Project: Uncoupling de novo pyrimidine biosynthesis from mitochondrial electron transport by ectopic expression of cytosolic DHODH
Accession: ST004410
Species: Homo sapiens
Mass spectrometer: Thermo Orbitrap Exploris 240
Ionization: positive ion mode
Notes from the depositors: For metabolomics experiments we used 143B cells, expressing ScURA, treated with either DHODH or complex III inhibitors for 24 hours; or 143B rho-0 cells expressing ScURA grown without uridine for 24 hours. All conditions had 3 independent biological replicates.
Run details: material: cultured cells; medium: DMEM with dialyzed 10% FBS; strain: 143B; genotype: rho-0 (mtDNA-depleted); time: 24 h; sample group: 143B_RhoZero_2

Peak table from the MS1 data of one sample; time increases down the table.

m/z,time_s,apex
194.085,186,8.2e5
174.076,186,9.3e4
305.299,186,5.9e4
375.099,187,1.7e5
212.033,187,6.9e4
314.092,188,7.3e4
156.066,189,1.3e5
194.085,190,8.5e5
128.954,190,9.0e4
212.090,190,5.1e4
136.062,194,2.3e5
269.124,194,7.3e4
96.045,195,1.2e5
370.155,196,5.2e4
194.085,197,8.4e5
230.248,200,3.1e5
212.090,200,6.1e4
120.081,202,7.1e5
115.087,202,9.0e4
146.118,202,8.0e4
192.069,202,5.3e4
114.066,203,7.3e4
294.155,204,1.0e5
320.295,204,8.7e4
231.251,204,5.3e4
167.090,205,9.6e5
250.043,206,6.1e4
189.073,208,5.8e5
232.040,208,5.6e4
260.124,209,9.0e4
167.083,209,8.8e4
227.139,210,8.7e4
250.051,211,6.8e5
212.088,211,8.1e4
397.111,211,7.9e4
209.069,211,5.8e4
190.107,212,6.5e5
149.060,212,3.3e5
193.095,212,1.5e5
421.138,212,1.1e5
178.006,212,1.0e5
361.075,212,7.1e4
212.149,212,6.2e4
339.621,212,6.1e4
195.123,213,4.9e5
188.068,213,1.9e5
212.099,213,1.9e5
167.083,213,1.9e5
212.103,213,7.9e4
166.078,213,7.3e4
242.158,213,5.3e4
210.050,214,6.9e5
166.090,214,4.4e5
166.081,214,4.0e5
166.079,214,1.4e5
784.586,214,9.1e4
213.095,214,8.5e4
166.095,214,8.2e4
768.590,214,5.6e4
149.060,215,5.3e5
274.176,215,3.5e5
103.054,215,2.6e5
190.086,215,2.0e5
377.174,215,1.3e5
259.069,215,9.9e4
107.049,215,9.4e4
707.542,215,8.8e4
734.569,215,7.0e4
459.285,215,6.0e4
719.578,215,5.8e4
387.085,215,5.0e4
203.103,216,6.4e5
131.049,216,2.6e5
167.084,216,2.5e5
762.592,216,1.0e5
332.170,216,9.4e4
746.571,216,7.8e4
244.064,216,7.1e4
548.297,216,6.4e4
371.193,216,5.9e4
219.033,216,5.7e4
556.363,216,5.1e4
237.087,216,3.6e5
186.076,216,2.3e5
212.089,216,1.0e5
207.113,216,8.9e4
810.600,216,5.1e4
772.585,216,5.1e4
404.218,217,4.6e5
166.092,217,1.8e5
166.116,217,6.1e4
269.248,217,5.9e4
506.116,217,5.0e4
330.060,218,1.1e5
384.177,218,8.5e4
166.096,218,8.2e4
295.028,218,6.8e4
275.179,218,6.4e4
409.067,218,5.8e4
212.090,219,1.0e5
239.100,219,6.8e4
119.070,220,6.0e4
139.098,221,8.7e4
530.143,221,6.5e4
319.140,221,5.4e4
322.107,222,2.2e5
344.089,223,2.2e5
319.055,223,1.9e5
107.967,224,1.7e5
258.991,225,1.1e5
228.098,226,5.9e5
161.092,226,8.5e4
470.079,229,5.5e4
85.076,230,5.6e5
103.087,230,2.8e5
98.071,230,1.9e5
101.071,230,9.1e4
221.092,230,7.9e4
130.050,231,8.1e5
239.106,231,9.7e4
202.217,231,5.0e4
187.108,232,5.5e5
217.118,232,3.3e5
325.038,234,2.6e5
310.140,234,5.5e4
130.050,235,1.0e6
476.063,238,5.5e4
190.107,239,8.0e5
132.098,239,1.5e5
322.161,239,9.9e4
536.126,239,8.1e4
454.081,239,5.9e4
129.102,241,1.5e5
303.056,242,3.3e5
452.168,242,1.5e5
459.170,242,7.7e4
258.057,243,5.6e4
174.014,244,4.9e5
130.159,244,2.8e5
216.066,244,1.8e5
264.155,244,5.5e4
202.071,245,2.5e5
263.061,245,1.9e5
201.087,245,1.6e5
212.099,245,1.6e5
257.053,246,4.9e5
385.102,246,2.5e5
191.103,246,1.0e5
350.192,246,2.1e5
474.149,246,7.6e4
414.086,246,6.4e4
140.986,246,5.5e4
184.060,247,4.4e5
719.578,247,5.3e4
162.076,248,1.0e6
200.237,248,1.4e5
221.102,248,7.9e4
220.095,248,6.1e4
213.101,248,5.6e4
309.227,248,5.2e4
327.166,249,5.3e4
164.092,249,5.1e4
133.099,250,2.0e5
522.379,250,5.5e4
242.077,250,5.4e4
130.050,251,8.7e5
370.234,251,6.9e5
762.592,251,9.7e4
173.128,251,9.6e4
132.123,251,6.5e4
132.081,251,6.3e4
226.926,251,6.1e4
255.145,251,6.1e4
704.523,251,5.4e4
204.123,252,9.9e5
444.271,252,5.8e4
106.086,252,5.7e4
225.085,253,7.2e4
173.092,253,5.4e4
184.061,254,2.5e5
84.044,255,1.3e5
116.071,258,1.6e5
300.121,260,1.1e5
212.089,260,8.5e4
195.123,261,5.0e5
211.069,262,2.0e5
189.087,264,5.6e5
172.060,264,1.1e5
127.073,265,1.6e5
192.065,267,3.4e5
184.064,267,9.3e4
221.113,267,5.0e4
118.086,268,4.4e5
210.095,268,1.3e5
319.116,268,7.9e4
270.075,268,7.2e4
150.058,269,7.4e5
192.024,269,1.1e5
132.108,269,6.6e4
231.074,270,1.1e5
253.056,271,5.7e4
80.050,271,5.3e4
226.926,271,5.0e4
190.107,272,8.8e5
176.066,272,2.8e5
192.065,273,3.1e5
69.070,273,2.2e5
212.090,273,1.3e5
117.139,273,1.2e5
514.312,273,8.7e4
747.609,273,6.7e4
310.176,273,5.9e4
170.970,273,5.2e4
425.301,274,8.3e4
185.048,275,7.3e4
387.154,275,6.7e4
329.142,275,5.9e4
132.099,276,4.3e5
189.087,276,2.7e5
133.108,277,7.8e4
389.203,277,6.0e4
343.190,278,6.8e4
195.123,279,5.1e5
269.088,279,6.6e4
307.044,280,9.1e4
132.108,280,6.0e4
151.096,281,3.2e5
132.105,281,2.5e5
291.070,281,2.0e5
137.046,281,8.2e4
405.110,283,5.2e4
476.307,285,5.1e4
194.022,287,2.9e5
227.064,287,8.7e4
213.123,287,1.4e5
150.053,287,6.5e4
102.055,288,1.2e5
277.095,288,5.2e4
151.062,290,1.0e6
166.053,290,9.2e4
148.043,290,8.9e4
361.146,290,6.8e4
374.037,290,5.9e4
270.145,290,5.4e4
104.053,291,9.5e5
151.058,291,1.5e5
388.190,291,1.3e5
150.055,291,1.0e5
176.038,291,9.8e4
280.090,291,9.3e4
407.160,291,8.2e4
304.010,291,5.5e4
205.082,291,5.2e4
258.108,292,1.9e5
135.028,292,9.1e4
150.062,293,1.6e5
383.019,294,3.0e5
212.089,294,1.1e5
106.049,294,5.3e4
150.054,295,1.4e5
362.040,295,6.8e4
315.159,296,1.1e5
377.011,296,7.5e4
594.107,297,1.4e5
541.052,297,8.0e4
415.096,297,6.2e4
774.122,298,5.4e4
203.004,299,3.1e5
310.140,300,1.9e5
361.037,301,6.3e5
157.061,301,7.3e4
398.993,301,6.4e4
139.050,302,4.2e5
430.066,302,6.1e4
835.135,302,5.4e4
212.089,302,9.0e4
414.092,303,5.1e5
284.197,303,1.8e5
188.065,303,5.2e4
342.202,304,1.1e5
300.981,304,6.4e4
147.076,305,7.4e4
146.060,306,1.1e5
443.229,306,1.0e5
431.169,306,5.8e4
159.092,307,5.6e5
221.092,307,1.1e5
286.176,307,1.1e5
220.118,307,9.8e4
130.065,307,7.3e4
219.076,307,5.6e4
416.185,308,2.5e5
409.187,308,2.3e5
243.053,308,1.5e5
188.066,308,1.1e5
205.092,308,9.9e4
170.060,308,9.4e4
188.076,308,7.3e4
188.065,308,7.1e4
227.079,309,2.5e5
261.144,309,1.3e5
206.094,309,9.9e4
122.081,309,9.0e4
205.103,309,7.4e4
249.061,310,4.0e5
407.094,310,1.3e5
218.092,310,7.5e4
174.095,310,6.8e4
401.195,310,6.0e4
625.180,310,5.4e4
209.173,310,5.3e4
177.087,311,6.8e4
429.076,312,6.2e4
85.076,313,5.7e5
98.071,313,2.7e5
103.087,313,2.3e5
118.086,314,9.0e5
227.114,314,1.0e5
286.661,314,5.3e4
173.092,315,7.9e5
212.099,315,2.0e5
224.986,315,6.2e4
384.180,316,6.9e4
295.129,316,5.5e4
244.093,318,1.1e5
103.087,320,5.1e5
98.071,320,3.0e5
112.087,320,1.2e5
101.071,320,1.1e5
266.075,320,9.3e4
128.954,320,6.7e4
134.118,321,7.9e4
112.051,321,6.5e4
204.087,324,9.0e4
194.048,327,3.2e5
445.165,327,2.8e5
127.050,327,2.6e5
322.187,328,9.0e4
186.076,328,5.3e4
85.076,329,3.0e5
103.087,329,1.8e5
98.071,329,1.2e5
218.114,329,1.1e5
118.082,330,6.3e4
203.139,331,5.5e5
194.118,331,3.0e5
125.130,331,4.5e5
244.079,331,2.9e5
203.103,331,2.3e5
162.050,331,1.6e5
202.053,331,8.1e4
373.138,331,6.7e4
193.118,332,1.4e5
385.256,332,8.4e4
228.123,332,6.1e4
222.097,332,5.2e4
500.297,332,5.1e4
356.218,333,5.0e5
86.060,333,3.1e5
118.090,333,2.5e5
423.183,333,1.0e5
706.538,333,9.0e4
118.092,333,6.9e4
204.142,333,6.2e4
806.570,333,5.4e4
760.585,334,5.3e5
786.601,334,2.8e5
758.570,334,2.1e5
72.082,334,1.9e5
196.080,334,1.4e5
220.133,334,8.7e4
808.585,334,8.7e4
266.013,334,7.3e4
216.030,334,6.0e4
718.575,334,5.9e4
118.093,334,5.8e4
394.316,334,5.5e4
142.086,334,5.3e4
212.090,335,2.1e5
220.118,335,8.5e4
746.606,335,7.5e4
125.130,336,7.1e5
732.554,336,3.4e5
244.129,336,2.4e5
170.100,336,1.6e5
212.089,336,1.4e5
240.095,336,1.0e5
307.185,336,7.8e4
411.285,336,7.1e4
85.076,336,6.2e4
321.117,336,5.6e4
146.980,336,5.5e4
248.124,336,5.5e4
130.086,337,1.8e5
319.055,337,9.7e4
759.573,337,9.2e4
185.165,337,9.1e4
784.585,337,8.7e4
378.133,337,8.2e4
365.272,337,7.9e4
